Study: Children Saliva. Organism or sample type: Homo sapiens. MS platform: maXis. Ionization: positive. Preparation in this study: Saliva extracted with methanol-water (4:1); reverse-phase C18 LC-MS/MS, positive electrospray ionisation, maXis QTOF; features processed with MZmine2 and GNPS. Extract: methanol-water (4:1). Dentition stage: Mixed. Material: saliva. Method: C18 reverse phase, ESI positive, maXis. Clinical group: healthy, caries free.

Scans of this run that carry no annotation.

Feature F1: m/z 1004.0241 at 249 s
228.125 → 26
309.205 → 24
360.971 → 13
376.821 → 11
430.820 → 19
473.234 → 7
516.849 → 12
529.122 → 16
537.078 → 12
547.066 → 11
571.729 → 7
600.802 → 9
613.699 → 21
661.263 → 16
678.270 → 9
763.967 → 9
834.530 → 15
871.731 → 30
881.729 → 12
883.062 → 15
931.688 → 6
941.905 → 8
943.992 → 100
944.059 → 23
944.921 → 9
944.990 → 32
965.413 → 32
965.795 → 15

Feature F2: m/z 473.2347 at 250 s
133.102 → 19
245.063 → 14
265.176 → 11
276.120 → 4
280.847 → 5
299.765 → 9
330.901 → 13
337.813 → 7
339.934 → 8
349.150 → 19
351.166 → 10
353.186 → 11
362.130 → 11
386.951 → 16
394.237 → 15
400.890 → 4
417.016 → 9
426.736 → 16
440.918 → 8
443.216 → 9
443.829 → 4
452.859 → 14
470.960 → 12
471.231 → 15
473.237 → 100

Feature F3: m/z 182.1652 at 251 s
97.967 → 32
113.966 → 11
137.962 → 41
139.086 → 29
141.958 → 68
159.968 → 100
165.067 → 18
174.973 → 4
182.164 → 18

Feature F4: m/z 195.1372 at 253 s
136.049 → 79
152.953 → 95
168.969 → 100
170.975 → 89
184.912 → 17

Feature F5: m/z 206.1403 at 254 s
103.074 → 14
124.075 → 3
125.986 → 8
138.127 → 12
165.136 → 9
186.960 → 12
206.137 → 100

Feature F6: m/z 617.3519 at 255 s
133.107 → 5
165.089 → 24
177.090 → 18
178.082 → 4
195.099 → 44
195.130 → 3
207.098 → 48
227.114 → 6
263.148 → 4
269.141 → 6
271.148 → 29
272.157 → 4
283.153 → 30
285.164 → 8
315.185 → 17
316.180 → 4
329.207 → 4
359.204 → 31
360.207 → 8
380.065 → 4
438.064 → 4
521.270 → 5
553.279 → 5
553.314 → 5
573.062 → 4
585.321 → 100
586.325 → 20
587.335 → 10

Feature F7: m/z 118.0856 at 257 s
78.984 → 11
118.087 → 100

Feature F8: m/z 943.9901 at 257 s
238.845 → 23
333.039 → 28
364.888 → 20
427.484 → 22
442.034 → 23
448.005 → 26
604.753 → 8
630.764 → 27
634.326 → 14
702.063 → 29
710.594 → 21
716.684 → 31
723.741 → 16
738.989 → 23
844.631 → 17
844.845 → 23
901.629 → 18
942.468 → 28
943.994 → 100

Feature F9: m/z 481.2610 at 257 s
163.070 → 16
177.087 → 26
193.118 → 13
207.098 → 34
208.098 → 12
223.127 → 14
224.046 → 15
228.170 → 15
247.846 → 10
252.159 → 12
254.926 → 16
276.879 → 21
283.148 → 32
313.167 → 13
315.169 → 8
321.977 → 16
329.187 → 10
330.190 → 23
349.121 → 9
359.198 → 100
377.217 → 20
379.883 → 10
407.238 → 13
438.904 → 8
444.504 → 18
456.980 → 11
459.133 → 21
479.013 → 10

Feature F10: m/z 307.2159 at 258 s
195.962 → 8
199.017 → 16
200.000 → 12
239.124 → 14
261.203 → 4
271.184 → 10
283.982 → 9
290.896 → 8
307.217 → 100

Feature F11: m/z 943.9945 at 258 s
228.123 → 19
321.928 → 12
348.757 → 17
420.143 → 12
464.911 → 12
545.682 → 9
556.813 → 12
595.301 → 12
636.083 → 5
699.953 → 10
734.847 → 5
755.532 → 10
760.972 → 9
807.901 → 13
812.691 → 10
830.797 → 6
881.973 → 12
918.727 → 12
925.244 → 14
943.985 → 100

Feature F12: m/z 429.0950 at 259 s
79.053 → 2
131.054 → 3
131.069 → 4
136.075 → 5
164.109 → 7
165.090 → 4
167.016 → 22
182.025 → 3
211.053 → 4
226.054 → 9
244.063 → 11
297.054 → 4
309.006 → 4
320.144 → 4
357.164 → 4
360.272 → 2
367.069 → 6
369.168 → 3
380.046 → 4
381.170 → 3
395.036 → 4
409.115 → 2
413.139 → 3
416.048 → 2
419.208 → 3
427.233 → 7
427.359 → 4
429.096 → 100

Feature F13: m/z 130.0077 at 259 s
99.011 → 18
130.009 → 100

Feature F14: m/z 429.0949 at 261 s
104.068 → 4
155.006 → 5
166.031 → 5
167.014 → 31
168.022 → 7
183.065 → 3
184.043 → 3
211.053 → 5
226.058 → 14
228.115 → 5
237.887 → 5
244.061 → 7
253.138 → 4
258.876 → 4
262.073 → 5
269.051 → 5
291.042 → 6
327.148 → 3
350.061 → 3
350.888 → 3
371.082 → 4
371.196 → 4
386.967 → 4
387.099 → 6
392.077 → 4
409.082 → 9
427.352 → 3
429.093 → 100

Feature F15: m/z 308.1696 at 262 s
155.006 → 22
163.068 → 32
169.054 → 26
177.088 → 100
195.097 → 20
197.117 → 26
211.999 → 23
249.153 → 22
272.884 → 21
273.183 → 17
283.160 → 23
291.313 → 16
302.910 → 21

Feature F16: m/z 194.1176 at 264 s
194.121 → 100

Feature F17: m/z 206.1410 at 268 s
163.007 → 11
165.128 → 11
166.963 → 10
170.122 → 9
190.085 → 6
206.139 → 100

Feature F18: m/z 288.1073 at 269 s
85.064 → 19
101.002 → 14
106.087 → 21
107.057 → 15
138.042 → 10
167.016 → 22
204.059 → 11
224.125 → 10
239.111 → 15
243.163 → 11
246.884 → 28
269.124 → 15
270.101 → 11
271.186 → 15
276.073 → 21
288.109 → 100

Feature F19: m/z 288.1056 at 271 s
121.027 → 5
167.019 → 22
184.045 → 20
207.099 → 29
228.128 → 43
247.180 → 29
265.832 → 14
268.097 → 22
288.107 → 100

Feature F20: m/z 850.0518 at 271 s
227.924 → 21
270.083 → 21
285.255 → 14
289.138 → 23
363.935 → 15
368.978 → 15
417.880 → 23
438.827 → 12
477.074 → 27
503.088 → 15
528.985 → 23
545.963 → 20
584.838 → 12
584.928 → 14
635.787 → 20
674.930 → 18
675.984 → 15
680.865 → 17
705.416 → 10
710.124 → 13
753.877 → 12
777.773 → 12
783.095 → 17
791.824 → 13
807.940 → 15
808.006 → 100
809.014 → 27
850.054 → 60

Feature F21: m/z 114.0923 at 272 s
113.069 → 24
113.964 → 100
114.091 → 49

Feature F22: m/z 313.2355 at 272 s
141.127 → 39
152.117 → 30
182.981 → 18
211.205 → 23
269.958 → 31
277.214 → 31
295.226 → 63
296.189 → 29
296.225 → 100
311.193 → 34
311.257 → 23
313.236 → 54

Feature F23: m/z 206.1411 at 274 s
143.995 → 13
170.122 → 20
194.107 → 26
206.140 → 100

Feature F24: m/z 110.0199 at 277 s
89.508 → 22
98.013 → 16
98.513 → 100
99.013 → 16

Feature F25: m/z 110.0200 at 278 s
82.999 → 47
87.004 → 76
99.015 → 95
110.020 → 100

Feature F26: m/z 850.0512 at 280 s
247.003 → 23
267.021 → 33
299.931 → 28
319.934 → 23
365.221 → 27
403.120 → 25
426.736 → 36
429.952 → 28
451.955 → 50
473.998 → 25
518.071 → 19
551.424 → 27
568.967 → 17
574.012 → 32
596.944 → 17
601.137 → 31
661.823 → 28
675.971 → 27
695.201 → 21
737.111 → 24
767.264 → 19
804.314 → 18
807.991 → 100
808.069 → 36
809.020 → 39
813.050 → 17
847.437 → 19
850.059 → 72

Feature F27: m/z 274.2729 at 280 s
109.101 → 96
141.012 → 96
196.923 → 78
228.888 → 64
229.997 → 74
252.092 → 46
252.962 → 80
255.244 → 78
256.261 → 100
272.255 → 100
272.769 → 36

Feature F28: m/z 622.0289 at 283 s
87.049 → 4
144.073 → 3
177.092 → 2
184.942 → 2
186.960 → 2
206.973 → 4
229.921 → 4
244.929 → 3
254.134 → 3
270.937 → 3
331.952 → 3
349.960 → 2
373.947 → 2
393.023 → 3
393.974 → 5
409.177 → 2
413.977 → 2
415.975 → 7
418.031 → 3
434.246 → 2
456.988 → 2
475.985 → 6
489.258 → 2
496.010 → 2
536.973 → 2
540.010 → 12
542.902 → 3
622.029 → 100

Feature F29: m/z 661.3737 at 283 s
163.071 → 21
177.111 → 7
178.091 → 10
206.151 → 9
207.098 → 56
208.108 → 13
221.107 → 13
239.122 → 46
240.135 → 10
257.037 → 10
283.151 → 40
284.159 → 16
315.218 → 9
316.168 → 11
317.185 → 8
329.190 → 15
333.187 → 9
359.200 → 24
361.687 → 14
383.211 → 9
420.863 → 8
487.043 → 8
597.319 → 25
598.330 → 8
629.352 → 100
629.433 → 9
630.341 → 23
631.371 → 8

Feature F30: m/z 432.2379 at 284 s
105.069 → 63
119.046 → 15
121.062 → 63
139.072 → 13
167.858 → 22
229.015 → 20
244.010 → 21
265.108 → 30
267.120 → 16
284.261 → 5
289.834 → 26
303.263 → 14
309.145 → 11
312.730 → 18
385.195 → 13
387.182 → 100
388.194 → 53
397.123 → 10
414.929 → 14

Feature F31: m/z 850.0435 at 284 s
299.932 → 32
409.134 → 23
409.168 → 25
461.997 → 25
488.905 → 16
551.803 → 27
559.959 → 24
579.163 → 21
582.489 → 12
585.734 → 21
592.168 → 43
595.007 → 20
596.965 → 27
603.286 → 23
617.000 → 21
635.959 → 23
673.625 → 16
675.980 → 21
723.053 → 21
730.161 → 13
789.724 → 15
795.006 → 11
802.620 → 21
805.962 → 15
808.008 → 100
810.224 → 14
820.026 → 15
850.032 → 29

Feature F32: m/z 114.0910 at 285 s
113.067 → 15
113.962 → 29
114.091 → 100

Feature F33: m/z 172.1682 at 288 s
90.904 → 10
102.092 → 14
103.076 → 11
130.009 → 41
131.931 → 51
132.002 → 39
150.010 → 32
172.169 → 100

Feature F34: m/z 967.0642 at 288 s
228.118 → 4
228.933 → 7
249.094 → 5
250.908 → 4
281.191 → 6
321.943 → 8
337.156 → 4
413.939 → 4
469.080 → 5
475.576 → 7
547.308 → 4
551.177 → 4
565.964 → 4
673.882 → 4
676.010 → 4
677.968 → 4
678.018 → 5
678.979 → 4
716.368 → 5
789.984 → 8
790.993 → 7
873.340 → 4
919.996 → 4
921.877 → 4
922.006 → 100
922.087 → 11
922.845 → 4
923.020 → 23

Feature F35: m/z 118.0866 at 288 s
118.086 → 100
118.399 → 5

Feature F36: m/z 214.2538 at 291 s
111.078 → 7
125.977 → 8
131.925 → 8
170.133 → 12
178.016 → 9
209.073 → 10
214.251 → 100

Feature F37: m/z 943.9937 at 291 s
212.023 → 8
331.013 → 6
338.945 → 10
347.776 → 9
446.155 → 13
452.859 → 4
455.165 → 12
533.712 → 8
589.703 → 10
604.071 → 11
740.028 → 7
757.278 → 3
764.642 → 3
778.934 → 11
844.033 → 10
849.443 → 10
858.684 → 9
862.903 → 11
871.619 → 8
900.124 → 5
904.232 → 9
925.286 → 5
929.512 → 10
940.430 → 8
943.987 → 100

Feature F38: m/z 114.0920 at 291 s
81.045 → 17
90.948 → 20
114.092 → 100

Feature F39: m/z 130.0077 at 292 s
86.022 → 77
106.991 → 43
108.020 → 58
122.964 → 36
130.009 → 100

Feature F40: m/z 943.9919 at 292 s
227.118 → 20
230.907 → 19
249.110 → 26
310.924 → 23
315.178 → 21
359.213 → 18
445.109 → 20
556.701 → 9
607.300 → 8
633.023 → 10
639.088 → 19
652.846 → 12
662.591 → 10
688.994 → 15
736.946 → 30
746.102 → 15
795.841 → 8
829.864 → 12
855.147 → 10
878.863 → 10
881.896 → 6
882.214 → 13
883.259 → 12
925.073 → 20
926.019 → 34
943.992 → 100

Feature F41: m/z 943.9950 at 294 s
160.990 → 8
181.948 → 15
228.124 → 20
298.036 → 9
340.853 → 13
361.987 → 16
397.996 → 6
418.178 → 9
476.172 → 12
557.977 → 18
564.790 → 9
590.127 → 9
601.207 → 6
626.178 → 6
681.024 → 10
702.990 → 6
736.814 → 10
794.476 → 17
810.931 → 10
893.892 → 12
894.956 → 6
920.142 → 19
943.988 → 100

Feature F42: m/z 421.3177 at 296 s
208.144 → 1
209.131 → 1
218.125 → 2
275.174 → 4
292.201 → 5
293.183 → 3
302.185 → 6
303.190 → 2
376.259 → 100
377.263 → 22
378.265 → 2
394.270 → 4
421.318 → 51

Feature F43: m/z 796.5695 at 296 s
228.115 → 1
259.079 → 2
276.184 → 2
292.203 → 1
293.181 → 3
302.187 → 3
315.171 → 1
376.258 → 93
377.262 → 19
379.271 → 1
394.270 → 2
398.249 → 2
416.140 → 1
421.317 → 100
421.367 → 1
422.321 → 22
423.289 → 2
423.319 → 2
439.750 → 1
448.036 → 1
466.160 → 1
528.104 → 1
543.019 → 1
560.558 → 1
567.207 → 1
664.034 → 1
683.323 → 2
775.054 → 2

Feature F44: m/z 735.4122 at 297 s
177.091 → 54
207.095 → 100
253.139 → 26
258.163 → 13
267.113 → 13
269.138 → 26
283.152 → 97
284.155 → 20
313.165 → 21
329.199 → 27
332.074 → 12
359.201 → 66
359.320 → 11
360.221 → 21
398.233 → 24
399.242 → 12
436.976 → 11
475.227 → 11
494.963 → 14
521.265 → 20
551.278 → 17
552.263 → 12
582.282 → 11
628.329 → 13
643.821 → 15
673.371 → 32
699.173 → 11
715.361 → 15

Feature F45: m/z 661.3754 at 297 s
163.073 → 2
177.088 → 48
178.092 → 3
207.099 → 64
208.099 → 11
239.124 → 2
240.124 → 1
253.138 → 7
283.150 → 80
284.153 → 9
285.154 → 5
301.161 → 4
315.176 → 100
316.179 → 13
359.201 → 2
597.323 → 1
629.343 → 3
631.350 → 1

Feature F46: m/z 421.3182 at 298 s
169.163 → 2
202.870 → 2
209.129 → 6
217.926 → 3
218.137 → 3
272.830 → 2
274.152 → 2
275.171 → 5
284.180 → 2
292.196 → 10
293.183 → 8
293.207 → 4
302.185 → 11
303.188 → 3
312.193 → 2
334.177 → 1
338.006 → 2
376.261 → 100
376.334 → 2
377.263 → 37
378.270 → 5
379.024 → 2
380.094 → 1
380.161 → 2
381.806 → 2
394.269 → 6
403.204 → 1
421.315 → 46

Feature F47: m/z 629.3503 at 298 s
97.066 → 9
177.087 → 37
178.082 → 5
207.096 → 41
208.112 → 13
234.012 → 13
253.142 → 13
283.152 → 78
284.157 → 13
303.236 → 10
315.178 → 100
317.192 → 8
357.232 → 7
406.219 → 12
427.039 → 14
480.133 → 8
485.249 → 20
492.138 → 18
502.125 → 7
511.037 → 4
529.863 → 15
557.273 → 14
564.912 → 8
587.239 → 6
589.016 → 3
596.626 → 8
613.424 → 4
626.977 → 13

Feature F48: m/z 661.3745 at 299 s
163.070 → 5
177.087 → 36
177.118 → 3
178.087 → 2
207.098 → 52
208.105 → 7
226.957 → 2
237.117 → 2
239.126 → 4
279.839 → 2
283.153 → 87
284.155 → 19
291.194 → 2
301.167 → 5
313.156 → 2
315.178 → 100
316.181 → 12
336.848 → 3
342.045 → 3
347.204 → 4
359.201 → 3
393.139 → 2
409.044 → 2
580.465 → 2
600.006 → 3
629.349 → 3
630.366 → 4
658.771 → 2

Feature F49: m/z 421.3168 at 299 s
168.134 → 9
211.149 → 5
212.013 → 6
266.117 → 3
275.184 → 8
283.182 → 3
289.104 → 5
290.866 → 5
302.175 → 6
303.194 → 4
339.106 → 5
355.074 → 7
357.027 → 4
357.201 → 4
363.166 → 7
364.159 → 8
369.359 → 2
376.187 → 3
376.263 → 100
376.324 → 1
377.264 → 24
378.254 → 7
395.267 → 7
397.135 → 2
403.288 → 4
403.335 → 7
405.224 → 5

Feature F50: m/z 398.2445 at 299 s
101.071 → 9
143.011 → 10
162.922 → 8
162.949 → 7
173.005 → 5
195.143 → 8
198.977 → 7
209.115 → 5
238.958 → 5
267.119 → 6
321.017 → 9
339.921 → 7
357.216 → 6
380.319 → 8
393.265 → 5
396.213 → 7
396.412 → 2
398.242 → 100

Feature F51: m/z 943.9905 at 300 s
254.834 → 19
283.023 → 14
295.968 → 18
341.113 → 11
388.072 → 15
414.444 → 4
416.242 → 21
431.234 → 20
443.135 → 20
560.712 → 19
596.307 → 25
636.339 → 12
761.864 → 11
762.881 → 15
841.070 → 6
849.831 → 15
853.896 → 12
875.714 → 14
905.009 → 16
923.786 → 11
933.542 → 19
943.988 → 100
